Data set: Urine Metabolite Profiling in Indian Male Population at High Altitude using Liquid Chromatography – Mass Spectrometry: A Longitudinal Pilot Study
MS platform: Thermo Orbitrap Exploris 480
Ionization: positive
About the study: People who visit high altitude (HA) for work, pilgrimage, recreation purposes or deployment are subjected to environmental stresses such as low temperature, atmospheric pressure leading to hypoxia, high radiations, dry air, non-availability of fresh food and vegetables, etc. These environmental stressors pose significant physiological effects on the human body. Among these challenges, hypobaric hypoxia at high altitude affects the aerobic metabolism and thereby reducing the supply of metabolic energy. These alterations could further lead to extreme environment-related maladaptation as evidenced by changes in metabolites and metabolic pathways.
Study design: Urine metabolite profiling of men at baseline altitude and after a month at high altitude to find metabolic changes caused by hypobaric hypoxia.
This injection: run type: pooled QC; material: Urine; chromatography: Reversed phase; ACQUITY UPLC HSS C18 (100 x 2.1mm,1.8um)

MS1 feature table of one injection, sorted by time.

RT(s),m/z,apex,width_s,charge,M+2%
38,265.016,1.7e7,6,1,26
38,257.977,1.3e7,7,1,23
38,171.042,9.8e6,6,1,-
38,224.990,9.4e6,6,1,21
38,276.983,8.9e6,7,1,-
38,442.961,8.8e6,7,-,-
38,198.940,8.6e6,6,1,-
38,188.176,8.3e6,4,-,-
38,234.961,8.1e6,7,1,16
38,400.939,7.8e6,6,-,-
38,286.959,7.3e6,6,-,-
38,190.048,6.9e6,7,1,-
38,100.526,6.8e6,6,-,-
38,234.181,6.6e6,6,-,-
38,165.036,6.3e6,5,1,17
38,219.984,6.2e6,6,-,-
38,444.958,5.8e6,6,1,19
38,382.929,5.3e6,6,-,-
38,443.962,5.0e6,6,-,-
38,423.955,4.9e6,6,-,-
38,398.906,4.7e6,6,1,39
38,240.967,4.6e6,6,-,-
38,124.041,4.4e6,7,-,-
38,217.951,4.2e6,6,-,-
38,182.962,4.2e6,7,-,-
38,330.931,4.1e6,5,-,-
38,143.041,4.1e6,7,1,18
38,288.956,3.8e6,6,1,-
38,328.981,3.7e6,7,-,-
38,402.936,3.6e6,6,1,-
38,201.974,3.6e6,6,-,-
38,101.020,3.5e6,7,-,-
38,141.051,3.5e6,6,-,-
38,214.918,3.4e6,6,-,-
38,188.052,3.3e6,9,-,-
38,156.014,3.2e6,7,-,-
38,458.939,2.8e6,7,1,50
38,425.953,2.8e6,5,1,-
38,416.917,2.8e6,6,-,-
38,245.995,2.7e6,6,-,-
38,214.005,2.7e6,5,-,-
38,160.057,2.7e6,7,-,-
38,424.956,2.6e6,5,-,-
38,383.929,2.5e6,6,-,-
38,129.979,2.4e6,7,-,-
39,159.149,1.1e7,6,1,-
39,287.959,3.0e6,6,-,-
39,487.214,3.0e6,6,-,-
39,232.928,2.7e6,7,-,-
39,309.975,2.5e6,6,-,-
40,147.113,4.5e6,5,-,-
40,129.139,3.9e6,6,-,-
40,146.165,3.0e6,8,-,-
40,325.161,2.7e6,5,-,-
40,175.144,2.5e6,5,-,-
41,158.964,2.5e6,6,-,-
42,202.048,3.1e6,9,-,-
42,270.946,2.7e6,9,-,-
43,284.880,1.7e7,3,-,-
43,300.854,1.2e7,4,-,-
43,196.869,7.7e6,5,-,-
43,306.852,6.9e6,3,-,-
43,322.826,6.9e6,3,-,-
43,142.939,6.9e6,3,-,-
43,306.862,4.9e6,3,-,-
43,178.059,4.2e6,4,-,-
43,322.836,3.9e6,3,-,-
43,262.898,3.1e6,3,-,-
44,164.930,2.2e7,5,-,-
44,142.948,1.7e7,6,-,-
44,262.907,5.9e6,4,-,-
44,110.071,5.4e6,6,-,-
44,205.155,3.5e6,4,-,-
44,300.863,3.0e6,4,-,-
44,222.880,2.9e6,4,-,-
44,342.839,2.3e6,3,-,-
45,124.087,3.9e6,14,-,-
45,238.853,3.0e6,4,-,-
46,180.904,1.7e7,5,-,-
46,112.896,8.5e6,4,-,-
46,175.144,8.0e6,6,1,-
46,196.878,5.7e6,5,-,-
46,238.863,3.3e6,4,-,-
46,222.889,2.7e6,4,-,-
46,168.063,2.6e6,3,-,-
47,175.058,1.3e7,4,-,-
47,189.047,1.0e7,4,-,-
47,192.075,9.8e6,4,-,-
47,205.069,8.6e6,5,-,-
47,178.059,7.9e6,5,-,-
47,145.047,5.6e6,4,-,-
47,203.053,5.4e6,4,-,-
47,241.019,4.5e6,4,-,-
47,158.922,4.4e6,7,-,-
47,171.149,4.3e6,6,-,-
47,200.041,3.2e6,4,-,-
47,217.069,2.8e6,4,-,-
47,169.059,2.7e6,4,-,-
47,214.057,2.7e6,3,-,-
47,161.052,2.6e6,3,-,-
48,365.106,1.4e7,5,1,-
48,118.061,1.2e7,5,-,-
48,175.072,5.8e6,4,-,-
48,140.068,5.7e6,4,-,-
48,244.079,5.3e6,4,-,-
48,381.080,5.2e6,5,-,-
48,170.033,4.0e6,5,-,-
48,256.007,3.9e6,4,-,-
48,277.090,3.7e6,5,-,-
48,154.020,3.6e6,5,-,-
48,171.096,3.3e6,8,-,-
49,106.086,1.8e7,4,-,-
49,160.037,1.2e7,6,-,-
49,157.061,7.9e6,4,-,-
49,115.087,7.4e6,4,-,-
49,154.059,7.1e6,4,-,-
49,176.011,6.1e6,6,-,-
49,193.155,5.7e6,4,-,-
49,369.066,5.5e6,4,-,-
49,478.165,5.1e6,5,-,-
49,243.098,3.7e6,5,-,-
49,241.130,2.7e6,5,-,-
49,212.101,2.6e6,10,-,-
49,271.981,2.4e6,4,-,-
50,213.123,5.1e6,4,-,-
50,242.125,4.9e6,4,-,-
50,231.145,4.3e6,4,-,-
50,225.132,4.2e6,4,-,-
50,259.140,3.3e6,6,-,-
50,251.100,2.9e6,7,-,-
51,342.177,1.3e7,5,-,-
51,228.123,1.2e7,6,-,-
51,226.371,6.4e6,11,-,-
51,364.159,3.8e6,4,-,-
51,198.087,3.6e6,3,-,-
51,172.108,2.7e6,5,-,-
51,225.124,2.3e6,6,-,-
52,132.102,8.1e6,6,-,-
52,126.066,6.6e6,5,-,-
53,399.145,2.1e7,4,-,-
53,173.092,2.1e7,4,-,-
53,257.161,2.0e7,4,-,-
53,233.125,1.9e7,4,-,-
53,130.086,1.9e7,5,-,-
53,166.084,1.7e7,4,-,-
53,129.102,1.5e7,5,-,-
53,198.087,1.4e7,3,-,-
53,128.082,1.2e7,4,-,-
53,150.077,1.2e7,5,-,-
53,286.140,1.0e7,3,1,-
53,171.076,9.5e6,6,-,-
53,116.082,9.5e6,3,-,-
53,182.058,8.6e6,4,-,-
53,417.199,7.7e6,5,-,-
53,174.113,7.5e6,5,-,-
53,143.082,5.9e6,6,-,-
53,161.137,4.5e6,9,-,-
53,110.060,4.0e6,5,-,-
53,145.099,3.6e6,4,-,-
53,156.102,3.5e6,5,-,-
53,272.064,2.9e6,4,-,-
53,357.250,2.8e6,6,-,-
53,264.119,2.6e6,10,-,-
54,247.140,1.9e7,4,-,-
54,127.050,1.7e7,4,-,-
54,286.213,9.7e6,4,-,-
54,247.093,7.9e6,5,-,-
54,189.073,7.1e6,9,-,-
54,256.093,6.9e6,5,-,-
54,228.098,6.3e6,3,-,-
54,158.092,6.1e6,5,-,-
54,187.108,6.1e6,5,-,-
54,205.118,5.8e6,6,-,-
54,349.111,5.0e6,5,-,-
54,187.058,4.8e6,4,-,-
54,194.048,4.0e6,3,-,-
54,175.058,3.2e6,3,-,-
54,236.149,2.8e6,4,-,-
55,236.998,2.3e7,5,1,-
55,252.972,2.2e7,5,1,8
55,146.081,1.6e7,5,1,-
55,429.026,1.2e7,4,-,-
55,261.145,1.1e7,5,1,-
55,156.077,9.0e6,5,-,-
55,353.135,7.1e6,6,-,-
55,445.000,7.0e6,4,-,-
55,258.047,6.1e6,6,-,-
55,268.946,4.9e6,6,-,-
55,206.102,4.7e6,8,-,-
55,253.080,4.1e6,5,-,-
55,350.057,3.9e6,4,-,-
55,216.109,3.9e6,4,-,-
55,216.098,3.4e6,5,-,-
55,219.084,3.3e6,5,-,-
55,205.082,3.3e6,4,-,-
55,272.088,2.7e6,5,-,-
55,227.064,2.5e6,11,-,-
55,332.095,2.5e6,8,-,-
56,231.098,1.7e7,7,1,-
56,167.093,1.2e7,6,-,-
